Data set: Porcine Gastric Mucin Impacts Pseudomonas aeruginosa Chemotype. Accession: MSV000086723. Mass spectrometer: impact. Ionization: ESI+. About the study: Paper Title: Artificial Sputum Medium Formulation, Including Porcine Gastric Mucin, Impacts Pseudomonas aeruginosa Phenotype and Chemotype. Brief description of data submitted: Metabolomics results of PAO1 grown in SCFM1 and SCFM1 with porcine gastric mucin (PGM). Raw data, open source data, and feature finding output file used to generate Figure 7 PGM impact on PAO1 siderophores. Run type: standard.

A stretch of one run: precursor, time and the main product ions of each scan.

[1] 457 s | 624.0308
393.9703 (2),
475.9903 (3),
477.9886 (5),
540.0051 (10),
558.0156 (3),
622.0285 (100),
624.0338 (3)

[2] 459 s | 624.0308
393.9699 (2),
475.9915 (3),
477.9881 (4),
540.0061 (10),
558.0168 (3),
622.0291 (100)

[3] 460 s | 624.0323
393.9707 (2),
455.9874 (2),
477.9898 (4),
540.0048 (11),
558.0158 (3),
622.0295 (100),
624.0341 (2)

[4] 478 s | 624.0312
393.9707 (2),
477.9893 (3),
540.0048 (10),
558.0165 (3),
622.0292 (100),
624.0336 (2)

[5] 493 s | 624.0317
393.9704 (2),
455.9883 (2),
475.9927 (3),
477.9871 (4),
540.0052 (11),
558.0159 (4),
622.0289 (100),
624.0314 (3)

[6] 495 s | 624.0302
455.9861 (3),
475.9914 (3),
477.9876 (3),
540.0052 (10),
558.0156 (4),
622.0288 (100)

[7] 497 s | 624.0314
393.9695 (3),
455.9869 (3),
475.9928 (3),
477.9884 (4),
540.0059 (13),
558.0150 (4),
622.0291 (100)

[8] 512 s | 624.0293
393.9703 (3),
475.9939 (3),
477.9882 (5),
540.0053 (13),
558.0159 (4),
622.0288 (100),
624.0331 (3)

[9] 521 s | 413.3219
107.9650 (9),
145.0997 (6),
159.0641 (6),
166.0851 (6),
205.1931 (6),
245.1133 (6),
268.0178 (6),
319.1909 (7),
352.3934 (9),
353.3754 (16),
373.2093 (10),
396.4309 (8),
411.0956 (6),
413.3233 (100)

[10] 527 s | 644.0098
80.9501 (10),
105.0668 (9),
121.0130 (100),
137.0064 (16),
213.9759 (8),
242.8484 (8),
283.2602 (20),
355.2805 (10),
374.2890 (13),
391.3011 (13),
430.7438 (8),
535.1489 (9),
627.5737 (14),
644.0110 (16)

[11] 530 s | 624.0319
393.9686 (2),
475.9921 (3),
477.9888 (5),
540.0051 (11),
558.0165 (3),
622.0291 (100)

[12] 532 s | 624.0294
393.9695 (3),
413.9772 (2),
415.9723 (2),
455.9859 (2),
475.9907 (2),
477.9890 (5),
540.0057 (13),
558.0154 (3),
622.0291 (100)

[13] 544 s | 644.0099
118.9969 (14),
121.0131 (100),
137.0053 (15),
157.0908 (7),
189.0756 (11),
246.1051 (6),
260.1631 (11),
283.2628 (8),
374.2955 (25),
375.2887 (7),
432.9911 (6),
493.2780 (6),
625.5801 (11),
641.5800 (10)

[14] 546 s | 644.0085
80.9492 (9),
121.0125 (100),
199.1122 (6),
205.1299 (7),
255.0909 (6),
283.2567 (7),
284.8105 (9),
311.2910 (6),
373.2941 (31),
374.2990 (18),
519.2692 (7),
593.2758 (9),
625.5692 (16),
626.5848 (13)

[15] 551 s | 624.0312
393.9679 (3),
413.9752 (2),
415.9716 (2),
455.9882 (3),
475.9930 (4),
477.9873 (6),
540.0059 (12),
541.0069 (2),
558.0149 (5),
622.0282 (100),
624.0326 (2)

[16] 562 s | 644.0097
121.0124 (100),
137.0082 (18),
158.0851 (5),
197.0559 (7),
273.0132 (7),
284.2681 (9),
330.8420 (5),
353.1915 (6),
373.2912 (37),
469.3669 (6),
625.5764 (23),
641.0542 (8),
642.4377 (9),
644.0061 (9)

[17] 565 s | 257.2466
130.0632 (2),
133.0523 (2),
147.0671 (15),
162.0525 (2),
174.0513 (2),
175.0621 (100),
176.0662 (13),
188.0699 (17)

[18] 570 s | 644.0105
89.0564 (8),
121.0126 (100),
123.0099 (15),
137.0059 (13),
196.8661 (9),
283.2569 (14),
373.2934 (23),
374.2976 (17),
391.3103 (9),
519.2587 (8),
625.5781 (20),
627.5651 (9),
641.4282 (7),
644.0117 (9)

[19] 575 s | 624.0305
393.9721 (2),
455.9869 (2),
475.9916 (2),
477.9864 (4),
540.0055 (12),
558.0150 (5),
622.0283 (100),
624.0333 (3)

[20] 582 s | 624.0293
393.9728 (2),
415.9688 (2),
475.9929 (2),
477.9888 (5),
540.0065 (11),
541.0076 (2),
558.0170 (4),
622.0291 (100),
624.0289 (2)

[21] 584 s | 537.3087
97.1084 (8),
137.0607 (9),
147.0767 (8),
251.0490 (13),
282.2784 (100),
283.2834 (35),
299.3018 (18),
311.2906 (12),
318.7917 (27),
363.7886 (10),
408.7780 (18),
453.7895 (8),
479.2661 (68),
537.3046 (78)

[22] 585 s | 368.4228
97.1025 (3),
116.0711 (2),
132.0900 (2),
163.1502 (2),
184.0315 (2),
185.0401 (11),
203.0476 (1),
217.0134 (2),
261.0768 (2),
283.2615 (1),
294.0527 (14),
324.3268 (4),
365.2234 (2),
368.4241 (100)

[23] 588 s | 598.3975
89.0593 (7),
133.0849 (5),
144.0764 (13),
178.9996 (5),
188.1054 (5),
210.1199 (4),
276.1528 (5),
327.3420 (4),
441.3297 (4),
559.2931 (6),
587.9068 (4),
595.9252 (9),
596.5850 (8),
598.3955 (100)

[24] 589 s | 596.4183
105.0688 (31),
133.0844 (78),
144.0770 (75),
155.0966 (36),
166.0862 (34),
177.1141 (100),
188.0998 (57),
221.1373 (36),
314.2413 (44),
355.0714 (39),
537.3139 (27),
592.8199 (45),
594.6069 (43),
596.4177 (45)

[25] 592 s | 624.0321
393.9688 (2),
477.9877 (4),
540.0048 (10),
558.0148 (4),
622.0283 (100),
624.0314 (2)

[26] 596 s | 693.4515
122.0637 (6),
150.9876 (6),
171.1018 (8),
222.1513 (6),
268.8152 (5),
311.2994 (7),
406.3436 (7),
438.2070 (5),
462.3608 (7),
505.3498 (20),
576.3792 (7),
689.5224 (6),
691.4940 (11),
693.4503 (100)

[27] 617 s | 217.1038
83.0841 (10),
101.0935 (4),
124.0811 (4),
133.9306 (13),
139.1454 (16),
151.1462 (3),
154.1569 (3),
156.0627 (4),
156.1759 (18),
157.1603 (25),
192.1656 (3),
217.1046 (100)

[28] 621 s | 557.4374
89.0564 (3),
102.0393 (3),
128.0793 (3),
177.1131 (4),
282.2881 (3),
297.1251 (4),
401.2204 (6),
417.2133 (4),
457.2855 (7),
473.2813 (3),
479.0872 (5),
554.3720 (8),
555.1315 (12),
557.4370 (100)

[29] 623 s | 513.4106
109.0986 (3),
137.0572 (3),
256.2632 (5),
282.2778 (5),
284.2681 (4),
363.1784 (3),
363.7861 (3),
417.2247 (2),
436.0243 (2),
457.2837 (3),
474.2933 (2),
511.2886 (4),
511.3950 (12),
513.4110 (100)

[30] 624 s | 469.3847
97.1024 (2),
110.0905 (2),
137.0590 (2),
162.0986 (2),
181.0807 (2),
209.1492 (2),
227.2031 (3),
270.2442 (7),
295.1160 (2),
311.1579 (2),
373.1729 (2),
406.4336 (2),
467.3605 (3),
469.3839 (100)

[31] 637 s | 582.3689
282.2777 (4),
327.0771 (11),
328.0838 (2),
397.1580 (26),
398.1597 (8),
467.2341 (38),
468.2360 (13),
469.2443 (2),
537.3128 (100),
538.3157 (39),
539.3195 (7),
578.6585 (2),
579.6609 (3)

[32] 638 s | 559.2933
117.0891 (2),
255.1253 (1),
282.2818 (5),
289.0988 (1),
310.3101 (9),
398.1594 (3),
401.2249 (2),
457.2864 (2),
468.2340 (2),
538.3182 (4),
556.1234 (3),
557.1274 (2),
557.4399 (9),
559.2927 (100)

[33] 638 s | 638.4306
74.0961 (2),
102.1268 (100),
115.1099 (4),
139.1440 (2),
251.1439 (2),
283.2622 (4),
325.3192 (2),
441.2877 (3),
597.4941 (2),
634.4609 (4),
634.6033 (3),
635.5676 (2),
636.1380 (2),
636.8508 (9)

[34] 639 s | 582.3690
123.1169 (2),
282.2823 (4),
299.3074 (3),
310.3151 (3),
327.0792 (21),
397.1537 (19),
398.1590 (6),
467.2349 (36),
537.3129 (100),
538.3145 (30),
539.3164 (9),
578.6607 (7),
579.6629 (7),
580.5837 (6)

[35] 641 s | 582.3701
282.2778 (8),
283.2823 (7),
299.3124 (5),
327.0732 (8),
341.3160 (4),
397.1570 (23),
467.2333 (35),
537.3117 (100),
538.3132 (52),
539.3245 (8),
578.6606 (6),
579.4089 (6),
579.6618 (15),
580.5848 (7)

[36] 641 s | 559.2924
187.1515 (7),
233.1508 (18),
249.1098 (8),
260.1635 (11),
267.2690 (11),
282.2764 (17),
299.3026 (9),
310.3055 (27),
327.3358 (9),
402.2252 (11),
538.3144 (7),
556.1327 (14),
557.4365 (61),
559.2925 (100)

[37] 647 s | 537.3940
281.2953 (8),
299.3041 (8),
300.3099 (3),
363.7859 (3),
379.7799 (2),
447.7717 (2),
453.7860 (21),
467.2350 (2),
471.7973 (2),
481.2465 (1),
534.5620 (3),
535.3598 (2),
535.5176 (5),
537.3948 (100)

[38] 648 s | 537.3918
81.0674 (1),
177.1142 (2),
281.2946 (8),
299.3068 (14),
363.7927 (2),
408.7832 (1),
451.7889 (3),
453.7859 (35),
471.7951 (3),
520.5298 (1),
534.4988 (2),
535.2452 (2),
535.5225 (3),
537.3944 (100)

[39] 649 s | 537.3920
256.2646 (2),
281.2939 (10),
283.2811 (2),
285.2758 (2),
299.3054 (10),
406.7937 (2),
451.7886 (2),
453.7874 (26),
454.7839 (3),
471.8020 (3),
523.4166 (2),
534.4241 (2),
535.5143 (4),
537.3954 (100)

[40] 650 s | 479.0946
83.0827 (3),
185.0413 (11),
217.0170 (10),
261.0735 (4),
282.2728 (4),
293.0449 (22),
370.0902 (7),
377.1976 (3),
402.0552 (54),
405.0625 (7),
476.3561 (4),
477.2706 (6),
477.4391 (3),
479.0975 (100)

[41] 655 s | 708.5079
440.2072 (8),
495.2635 (100),
551.3278 (89),
552.3304 (23),
553.3325 (16),
607.3889 (75),
609.3953 (10),
647.4142 (15),
663.4541 (93),
665.4688 (9),
705.1196 (7),
705.4915 (9),
706.4803 (8),
708.5054 (6)

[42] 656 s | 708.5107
102.1267 (3),
439.2061 (21),
495.2656 (75),
535.3070 (5),
551.3275 (100),
591.3578 (5),
607.3918 (80),
608.3949 (37),
647.4244 (6),
663.4520 (71),
665.4580 (12),
704.7057 (5),
705.5184 (5),
706.7234 (6)

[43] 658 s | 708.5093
210.1160 (2),
260.1665 (2),
307.1020 (2),
363.1751 (3),
383.1443 (3),
429.8366 (2),
439.2048 (14),
495.2656 (97),
496.2673 (33),
551.3278 (90),
607.3914 (100),
609.3954 (11),
663.4542 (83),
706.4940 (3)

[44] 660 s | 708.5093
439.2007 (14),
440.2030 (4),
495.2653 (81),
496.2701 (25),
497.2729 (5),
551.3287 (96),
552.3307 (39),
553.3349 (7),
607.3893 (100),
609.3950 (13),
663.4534 (74),
664.4584 (44),
665.4573 (14),
708.5145 (3)

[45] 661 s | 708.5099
439.2033 (12),
495.2658 (85),
496.2678 (28),
497.2747 (5),
551.3281 (100),
552.3300 (37),
553.3325 (7),
607.3904 (91),
608.3943 (41),
609.3969 (9),
663.4535 (89),
665.4580 (10),
666.4601 (3),
708.5069 (3)

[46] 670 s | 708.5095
439.2031 (24),
495.2654 (85),
551.3273 (95),
552.3317 (42),
553.3366 (8),
607.3907 (100),
608.3931 (45),
609.3904 (8),
663.4521 (64),
664.4557 (43),
705.5262 (2),
706.7388 (2)

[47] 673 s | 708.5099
117.0878 (4),
251.0455 (2),
383.1409 (4),
439.2025 (25),
495.2670 (100),
496.2698 (27),
551.3282 (88),
552.3315 (40),
607.3903 (63),
647.4244 (3),
663.4534 (59),
705.5317 (2),
706.5281 (3),
706.7249 (2)

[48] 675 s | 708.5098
144.0762 (5),
363.1753 (8),
439.2017 (25),
495.2640 (92),
496.2690 (24),
497.2674 (11),
551.3285 (89),
607.3922 (61),
608.3911 (55),
663.4542 (100),
664.4573 (41),
665.4590 (10),
706.5023 (5),
706.8154 (6)

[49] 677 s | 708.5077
99.0432 (5),
133.0834 (5),
355.1442 (5),
439.2042 (17),
495.2649 (75),
551.3242 (80),
607.3864 (100),
629.4141 (5),
663.4518 (74),
664.4536 (32),
665.4630 (9),
705.1242 (6),
705.4651 (9),
706.4736 (10)

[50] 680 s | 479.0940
217.0124 (5),
226.2158 (32),
227.2179 (6),
243.2401 (10),
260.0614 (7),
282.2785 (35),
283.2849 (5),
293.0451 (25),
299.2982 (5),
402.0524 (45),
403.0611 (9),
404.0488 (11),
477.2915 (8),
479.0973 (100)

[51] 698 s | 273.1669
107.9669 (3),
117.0709 (4),
131.0771 (3),
155.0869 (3),
191.0847 (7),
213.2357 (3),
216.9167 (5),
218.1081 (5),
230.1410 (15),
233.1327 (12),
254.2477 (15),
270.3177 (11),
271.1873 (8),
273.1678 (100)

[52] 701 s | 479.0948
85.0267 (5),
91.0552 (5),
111.1219 (5),
141.0913 (5),
185.0358 (14),
217.0150 (8),
260.0697 (5),
261.0709 (6),
262.0735 (5),
293.0472 (39),
372.0885 (6),
402.0568 (71),
476.4134 (9),
479.0960 (100)

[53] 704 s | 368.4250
60.0801 (4),
152.0619 (2),
163.1466 (2),
184.0336 (5),
185.0415 (39),
217.0173 (5),
229.1040 (3),
262.0767 (6),
268.2606 (2),
284.2947 (3),
294.0541 (55),
324.3274 (11),
325.3304 (3),
368.4249 (100)

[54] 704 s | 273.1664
86.0589 (4),
101.0399 (3),
117.0676 (5),
175.1504 (3),
205.1015 (3),
212.2329 (6),
230.1421 (9),
231.1285 (3),
233.1306 (8),
254.2480 (12),
256.2630 (5),
259.1488 (4),
270.3159 (10),
273.1671 (100)

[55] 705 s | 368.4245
91.0523 (2),
97.0668 (2),
165.0913 (5),
185.0417 (64),
217.0136 (4),
223.0905 (3),
245.0939 (2),
261.0772 (7),
262.0846 (13),
283.2720 (2),
294.0540 (62),
296.0515 (5),
324.3239 (13),
368.4243 (100)

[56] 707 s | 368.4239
85.1009 (3),
137.0993 (2),
163.0779 (2),
184.0336 (4),
185.0416 (43),
217.0129 (5),
230.1103 (3),
261.0718 (5),
262.0807 (5),
268.2652 (2),
294.0511 (56),
310.3472 (2),
324.3260 (7),
368.4242 (100)

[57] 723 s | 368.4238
60.0826 (6),
71.0838 (2),
84.0440 (2),
121.0593 (3),
185.0413 (45),
200.1714 (2),
217.0141 (5),
243.1704 (2),
262.0801 (5),
294.0516 (45),
310.3134 (2),
324.3251 (11),
325.3273 (5),
368.4256 (100)

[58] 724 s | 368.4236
60.0800 (2),
124.0512 (2),
185.0412 (38),
186.0461 (5),
217.0149 (7),
230.1065 (2),
262.0768 (9),
268.2657 (5),
283.2687 (3),
284.2692 (3),
294.0528 (68),
296.0609 (2),
324.3262 (15),
368.4243 (100)

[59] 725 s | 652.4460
83.0832 (2),
260.1641 (4),
327.0782 (3),
397.1545 (12),
398.1616 (3),
467.2337 (31),
468.2412 (11),
537.3127 (100),
538.3144 (37),
539.3196 (4),
605.5664 (2),
607.3899 (50),
608.3958 (23),
649.4228 (2)

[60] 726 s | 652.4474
321.1287 (2),
327.0768 (6),
397.1588 (16),
398.1566 (5),
467.2346 (41),
469.2471 (4),
537.3119 (100),
538.3152 (44),
539.3180 (12),
607.3904 (58),
608.3958 (22),
609.3987 (9),
648.6351 (2),
649.4428 (3)
